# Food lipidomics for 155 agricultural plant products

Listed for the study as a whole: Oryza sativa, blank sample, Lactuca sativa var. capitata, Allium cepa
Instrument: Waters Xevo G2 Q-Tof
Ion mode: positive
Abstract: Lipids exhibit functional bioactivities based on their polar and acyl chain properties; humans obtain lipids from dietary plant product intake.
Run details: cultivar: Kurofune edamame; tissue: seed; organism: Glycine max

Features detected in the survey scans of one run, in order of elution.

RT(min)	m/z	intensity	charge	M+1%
2.99	778.5393	9.2e2	-	-
2.99	101.0591	7.0e2	-	-
2.99	130.1592	5.7e2	-	-
3.00	812.5281	1.7e3	1	47
3.00	139.0458	9.0e2	-	-
3.00	129.0968	8.3e2	-	-
3.00	407.3117	7.7e2	-	-
3.00	153.1254	6.6e2	-	-
3.00	241.2205	5.6e2	-	-
3.01	228.2007	1.1e3	-	-
3.01	187.0950	9.9e2	-	-
3.01	288.1857	7.3e2	-	-
3.01	137.0916	6.4e2	-	-
3.01	109.1025	5.9e2	-	-
3.02	183.1010	1.7e3	-	-
3.02	157.0873	8.8e2	-	-
3.02	689.4925	7.4e2	-	-
3.02	274.1663	7.4e2	-	-
3.02	225.1074	6.6e2	-	-
3.03	209.1142	8.7e2	-	-
3.03	834.5248	7.1e2	-	-
3.03	850.5398	1.4e3	-	-
3.03	664.5079	7.5e2	-	-
3.03	255.1233	6.8e2	-	-
3.03	239.1309	6.1e2	-	-
3.03	139.0770	6.0e2	-	-
3.04	896.7579	9.4e2	1	48
3.04	167.1078	8.5e2	-	-
3.04	873.4960	8.4e2	-	-
3.04	894.7675	7.2e2	-	-
3.04	119.0886	5.9e2	-	-
3.04	271.1523	5.8e2	-	-
3.04	573.4970	5.7e2	-	-
3.04	849.5062	9.8e2	-	-
3.04	211.0988	9.4e2	-	-
3.04	689.5024	6.7e2	-	-
3.04	384.3414	6.6e2	-	-
3.04	169.1215	6.3e2	-	-
3.05	188.9573	1.4e3	-	-
3.05	736.4911	1.2e3	1	69
